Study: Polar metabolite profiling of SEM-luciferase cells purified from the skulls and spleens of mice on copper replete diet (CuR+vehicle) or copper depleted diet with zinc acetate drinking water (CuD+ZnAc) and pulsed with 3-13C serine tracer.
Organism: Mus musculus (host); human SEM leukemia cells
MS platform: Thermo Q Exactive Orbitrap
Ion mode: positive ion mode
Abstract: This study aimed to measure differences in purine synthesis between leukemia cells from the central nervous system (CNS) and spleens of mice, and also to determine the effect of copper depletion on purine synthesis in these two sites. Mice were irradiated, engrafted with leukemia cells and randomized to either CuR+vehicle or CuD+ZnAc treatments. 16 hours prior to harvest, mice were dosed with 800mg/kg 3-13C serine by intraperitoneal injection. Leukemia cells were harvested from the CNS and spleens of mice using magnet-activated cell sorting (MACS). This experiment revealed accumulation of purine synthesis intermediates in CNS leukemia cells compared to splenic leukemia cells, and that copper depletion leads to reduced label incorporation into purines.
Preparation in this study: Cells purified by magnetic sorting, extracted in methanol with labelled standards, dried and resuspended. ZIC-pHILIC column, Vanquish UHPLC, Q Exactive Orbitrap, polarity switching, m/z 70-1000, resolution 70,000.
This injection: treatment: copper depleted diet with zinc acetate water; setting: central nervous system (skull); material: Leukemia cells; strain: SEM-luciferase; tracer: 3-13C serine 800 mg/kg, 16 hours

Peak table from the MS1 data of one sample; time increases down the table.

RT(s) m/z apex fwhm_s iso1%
396 312.264 9.9e4 8 -
396 223.098 9.6e4 12 -
397 247.160 2.2e5 126 -
397 163.132 1.3e5 57 -
397 234.144 1.2e5 13 -
397 228.228 1.1e5 36 -
399 97.076 6.6e5 5 -
399 140.081 5.3e5 8 -
399 137.082 5.1e5 15 -
399 122.071 4.2e5 6 -
399 213.121 1.6e5 38 -
399 250.172 1.5e5 10 -
399 168.076 1.4e5 20 -
399 277.031 9.7e4 14 -
399 227.172 9.1e4 13 -
400 345.065 2.8e5 31 -
401 89.115 4.4e5 38 -
401 429.264 2.6e5 68 -
401 112.075 2.0e5 77 -
401 597.937 2.0e5 14 -
401 277.080 2.0e5 22 -
401 457.295 1.6e5 25 -
401 247.082 1.5e5 24 -
401 125.107 1.2e5 18 -
401 266.165 1.1e5 35 -
401 330.250 1.0e5 10 -
401 140.034 9.7e4 15 -
401 295.142 9.7e4 12 -
402 238.085 1.1e5 10 -
403 97.076 5.7e5 6 -
403 101.107 2.1e5 32 -
403 186.112 9.2e4 15 -
404 214.069 4.5e5 20 -
404 186.148 1.3e5 43 -
404 173.132 1.2e5 13 -
404 224.125 1.2e5 17 -
404 183.061 1.1e5 7 -
404 120.044 1.1e5 20 -
404 337.315 1.1e5 10 -
404 296.086 1.0e5 12 -
406 164.066 7.0e5 55 -
406 203.066 6.7e5 23 -
406 172.066 5.0e5 17 -
406 443.279 2.8e5 72 -
406 151.029 1.5e5 25 -
406 142.049 8.9e4 10 -
407 442.338 2.3e5 76 -
407 149.026 1.8e5 18 -
407 167.044 1.5e5 15 -
407 200.183 1.2e5 9 -
408 185.055 2.0e5 24 -
408 109.101 1.2e5 28 -
408 218.984 1.1e5 10 -
408 537.971 1.1e5 10 -
409 431.359 5.1e5 76 -
409 118.090 1.6e5 16 -
409 95.060 1.1e5 13 -
410 224.974 2.1e5 22 -
410 505.005 1.4e5 7 -
410 230.171 1.4e5 28 -
410 152.034 1.1e5 32 -
410 129.138 1.1e5 14 -
410 129.102 1.1e5 9 -
410 426.102 1.1e5 13 -
410 336.297 8.1e4 12 -
411 332.025 4.8e5 29 -
411 293.004 3.5e5 30 -
411 204.085 3.1e5 29 -
411 687.949 2.3e5 17 -
411 138.091 2.2e5 85 -
411 192.040 2.0e5 16 -
411 276.135 1.8e5 29 -
411 300.983 1.6e5 18 -
411 242.170 1.6e5 63 -
411 125.082 1.6e5 37 -
411 138.066 1.5e5 10 -
411 285.004 1.4e5 20 -
411 126.054 1.1e5 39 -
411 299.150 1.1e5 20 -
411 845.411 1.1e5 14 -
411 242.207 1.0e5 31 -
412 85.076 6.6e5 5 -
412 98.071 5.8e5 3 -
412 226.119 4.0e5 61 -
412 483.024 3.9e5 25 -
412 304.990 3.7e5 22 -
412 173.020 3.2e5 28 -
412 192.058 2.4e5 17 -
412 810.102 2.4e5 17 -
412 321.995 1.9e5 10 -
412 180.101 1.8e5 78 -
412 366.281 1.6e5 43 -
412 94.045 1.3e5 6 -
412 734.535 1.2e5 18 -
412 188.175 1.1e5 9 -
412 658.476 1.1e5 31 -
412 333.286 1.1e5 9 -
412 196.060 1.0e5 12 -
412 241.150 9.6e4 8 -
414 291.012 1.7e5 24 -
414 366.957 1.6e5 22 -
414 156.080 1.5e5 55 -
414 216.193 1.3e5 62 -
414 187.071 1.3e5 16 -
414 750.375 1.2e5 9 -
414 118.090 1.1e5 22 -
415 227.100 8.8e4 16 -
416 319.995 3.2e5 17 -
416 320.987 2.2e5 20 -
417 382.059 6.6e5 5 -
417 354.067 5.0e5 6 -
417 249.102 4.8e5 17 -
417 247.087 3.9e5 12 -
417 152.047 2.8e5 116 -
417 292.105 2.5e5 9 -
417 359.023 2.5e5 7 -
417 438.075 2.3e5 15 -
417 321.079 1.7e5 12 -
417 115.086 1.4e5 9 -
417 205.095 1.2e5 10 -
417 155.081 1.2e5 18 -
417 140.010 1.1e5 9 -
417 128.034 9.1e4 10 -
418 98.984 2.0e5 15 -
418 96.080 1.3e5 18 -
418 282.123 1.2e5 53 -
418 148.981 1.1e5 13 -
418 248.071 9.2e4 7 -
419 271.035 3.7e5 32 -
419 406.110 2.1e5 29 -
419 237.191 2.0e5 65 -
419 260.178 1.1e5 8 -
419 250.172 1.1e5 16 -
421 181.008 7.3e5 23 -
421 200.164 4.0e5 121 -
421 211.017 2.3e5 25 -
421 231.045 1.8e5 22 -
421 156.138 1.4e5 60 -
421 200.127 1.2e5 32 -
421 193.046 1.0e5 9 -
421 166.064 1.0e5 12 -
421 184.073 9.8e4 8 -
422 172.060 1.2e5 10 -
423 193.001 1.1e5 12 -
424 287.243 9.4e4 14 -
426 296.995 3.2e5 27 -
426 254.102 2.1e5 62 -
426 256.169 1.5e5 45 -
426 289.239 1.4e5 42 -
426 146.081 1.1e5 10 -
426 214.142 1.1e5 14 -
426 118.090 1.0e5 10 -
426 343.243 1.0e5 9 -
426 184.132 9.2e4 7 -
426 114.127 9.2e4 7 -
427 313.980 6.3e5 31 -
427 291.002 3.8e5 30 -
427 152.070 2.4e5 100 -
427 123.043 1.3e5 8 -
427 298.991 1.3e5 22 -
427 247.082 1.2e5 9 -
427 267.076 1.0e5 14 -
427 399.372 9.9e4 7 -
427 420.296 9.4e4 9 -
429 300.065 5.6e5 20 -
429 318.074 1.5e5 9 -
429 650.435 1.5e5 60 -
429 324.276 1.2e5 14 -
429 814.432 1.1e5 8 -
429 254.205 9.4e4 14 -
430 334.019 1.8e5 27 -
431 85.076 6.5e5 6 -
431 87.091 2.9e5 79 -
431 336.963 1.1e5 6 -
432 131.162 6.1e5 94 -
432 259.043 5.2e5 22 -
432 327.972 2.9e5 20 -
432 332.061 1.8e5 9 -
432 326.975 1.3e5 8 -
432 370.313 1.2e5 21 -
432 152.034 1.0e5 7 -
432 154.044 9.3e4 13 -
433 262.121 3.8e5 16 -
433 332.968 2.1e5 14 -
433 129.065 1.1e5 14 -
436 153.090 4.1e5 15 -
436 194.117 4.0e5 116 -
436 97.076 3.5e5 12 -
436 189.984 1.8e5 10 -
436 294.044 1.4e5 33 -
436 155.086 1.3e5 5 -
436 457.295 1.3e5 21 -
436 129.102 1.2e5 12 -
437 367.075 6.3e5 24 -
437 117.113 4.2e5 17 -
437 154.097 2.3e5 12 -
437 137.082 2.3e5 12 -
437 80.947 2.0e5 20 -
438 168.068 6.5e5 46 -
438 148.096 6.2e5 23 -
438 166.070 4.2e5 40 -
438 230.002 2.8e5 13 -
438 269.203 1.8e5 59 -
438 200.175 1.7e5 15 -
438 343.027 1.7e5 7 -
438 219.054 1.6e5 24 -
438 221.000 1.6e5 8 -
438 119.081 1.5e5 12 -
438 168.157 1.4e5 12 -
438 159.076 1.4e5 45 -
438 322.093 1.3e5 6 -
438 182.032 1.2e5 13 -
439 234.072 6.6e5 21 -
439 237.103 6.4e5 8 -
439 239.134 5.4e5 29 -
439 396.373 5.1e5 16 -
439 198.148 3.6e5 84 -
439 89.107 3.0e5 16 -
439 405.078 3.0e5 13 -
439 303.057 2.7e5 15 -
439 713.996 2.3e5 28 -
439 247.134 2.2e5 15 -
439 250.045 2.1e5 9 -
439 200.102 2.0e5 16 -
439 343.279 2.0e5 10 -
439 309.029 2.0e5 24 -
439 194.084 2.0e5 31 -
439 71.939 1.9e5 73 -
439 188.091 1.7e5 12 -
439 195.060 1.6e5 16 -
439 71.938 1.5e5 68 -
439 146.081 1.5e5 9 -
439 733.963 1.4e5 9 -
439 129.138 1.4e5 17 -
439 150.127 1.4e5 60 -
439 196.096 1.4e5 59 -
440 191.102 7.1e5 17 -
440 397.052 6.7e5 12 -
440 301.041 5.5e5 13 -
440 202.034 4.7e5 10 -
440 289.045 4.6e5 25 -
440 273.050 4.4e5 12 -
440 719.986 4.0e5 29 -
440 220.078 3.8e5 17 -
440 142.049 2.8e5 26 -
440 162.075 2.5e5 20 -
440 255.200 2.1e5 86 -
440 280.093 2.0e5 41 -
440 124.039 1.8e5 21 -
440 289.993 1.7e5 9 -
440 190.070 1.7e5 7 -
440 174.075 1.5e5 18 -
440 248.070 1.3e5 15 -
441 156.028 7.1e5 25 -
441 293.075 7.1e5 14 -
441 202.070 6.5e5 15 -
441 336.312 5.7e5 97 25
441 225.068 5.5e5 26 -
441 191.065 4.3e5 17 -
441 250.982 3.8e5 23 -
441 387.070 3.6e5 14 -
441 383.380 3.6e5 8 -
441 323.050 2.8e5 14 -
441 345.028 2.7e5 9 -
441 138.054 2.5e5 122 -
441 201.086 2.5e5 13 -
441 401.047 2.2e5 10 -
441 347.081 2.2e5 40 -
441 192.086 1.8e5 12 -
441 400.123 1.7e5 10 -
441 346.983 1.7e5 6 -
442 717.989 5.0e5 32 -
442 342.989 4.7e5 30 -
442 357.065 4.2e5 21 -
442 144.028 3.0e5 23 -
442 340.992 2.6e5 29 -
442 314.073 2.6e5 7 -
442 231.045 2.2e5 11 -
442 295.016 1.8e5 17 -
442 178.070 1.8e5 11 -
444 115.038 6.4e5 26 -
444 208.043 5.2e5 23 -
444 344.986 3.1e5 30 -
444 210.195 2.3e5 89 -
444 375.179 1.4e5 10 -
445 85.076 2.4e5 6 -
445 196.006 1.6e5 10 -
446 203.054 7.6e5 22 -
446 261.053 5.7e5 25 -
446 715.992 4.5e5 30 -
446 227.180 2.9e5 117 -
446 448.078 2.5e5 14 -
446 721.983 2.4e5 30 -
446 169.169 2.0e5 99 -
446 284.285 1.7e5 15 -
446 144.138 1.6e5 84 -
447 279.034 7.3e5 15 -
447 274.084 5.8e5 20 -
447 143.033 5.3e5 23 -
447 286.103 3.1e5 16 -
447 221.062 2.8e5 18 -
447 329.027 2.7e5 14 -
447 233.061 2.5e5 26 -
447 167.033 2.0e5 20 -
447 295.024 1.8e5 10 -
447 228.119 1.8e5 60 -
447 209.042 1.8e5 8 -
447 88.039 1.8e5 15 -
448 433.069 7.3e5 15 -
448 402.053 2.4e5 10 -
448 325.974 1.9e5 10 -
449 235.104 6.6e5 16 -
449 323.977 5.4e5 15 -
449 555.022 4.9e5 14 -
449 339.031 4.5e5 21 -
449 234.036 2.6e5 20 -
449 513.083 2.5e5 7 -
449 185.044 1.9e5 15 -
449 222.109 1.5e5 70 -
451 359.941 6.3e5 15 -
451 375.073 4.8e5 25 -
451 361.937 4.2e5 15 -
451 293.028 3.9e5 14 -
451 129.018 3.7e5 15 -
451 652.998 2.3e5 11 -
452 337.036 2.7e5 21 -
452 164.055 2.3e5 21 -
452 128.034 2.1e5 46 -
452 215.053 2.0e5 24 -
453 656.035 4.0e5 21 -
453 132.070 3.2e5 7 -
453 606.027 2.9e5 19 -
453 206.064 2.6e5 16 -
453 137.065 2.0e5 11 -
453 150.127 2.0e5 6 -
453 88.063 1.9e5 15 -
453 230.182 1.8e5 7 -
453 819.043 1.6e5 8 -
454 607.023 7.0e5 21 35
454 289.031 6.7e5 23 -
454 551.027 6.6e5 11 -
454 79.007 5.4e5 22 -
454 178.122 5.2e5 24 -
454 79.005 4.5e5 23 -
454 874.045 4.5e5 15 -
454 875.043 4.4e5 17 55
454 872.048 4.4e5 14 -
454 445.028 3.6e5 18 -
454 234.992 2.8e5 15 -
454 253.085 2.5e5 16 -
454 664.023 2.3e5 13 -
454 498.027 1.7e5 10 -
454 70.065 1.6e5 10 -
454 358.351 1.6e5 36 -
454 140.034 1.6e5 14 -
455 323.967 6.1e5 15 -
455 412.095 6.0e5 14 -
455 662.026 5.6e5 13 -
455 231.093 5.4e5 9 -
455 413.983 5.3e5 22 -
455 141.065 5.3e5 11 -
455 723.019 4.3e5 16 -
455 159.076 4.2e5 13 -
455 185.055 4.1e5 11 -
455 603.030 4.0e5 21 -
455 194.065 3.8e5 24 -
455 556.020 3.4e5 20 -
455 397.022 3.3e5 21 -
455 452.019 3.3e5 22 -
455 871.049 2.7e5 15 -
455 98.096 2.7e5 121 -
455 117.102 2.6e5 79 -
455 277.093 2.5e5 25 -
455 218.062 2.1e5 30 -
455 267.188 1.9e5 37 -
455 365.531 1.7e5 11 -
456 79.229 6.2e5 22 -
456 310.101 6.2e5 15 -
456 658.032 5.8e5 19 -
456 79.451 5.6e5 22 -
456 190.034 5.6e5 25 -
456 660.029 5.4e5 19 -
456 79.227 5.1e5 22 -
456 505.017 4.4e5 21 -
456 79.449 4.2e5 23 -
456 581.960 3.8e5 14 -
456 341.028 3.4e5 16 -
456 292.093 2.9e5 17 -
456 256.257 2.9e5 18 -
456 78.785 2.8e5 22 -
456 79.672 2.8e5 23 -
456 113.023 2.7e5 18 -
456 79.671 2.4e5 23 -
456 282.269 2.1e5 18 -
456 366.354 1.7e5 8 -
456 324.079 1.4e5 7 -
457 550.028 6.4e5 18 -
457 873.046 4.7e5 11 -
457 447.025 4.0e5 21 -
457 243.043 4.0e5 26 -
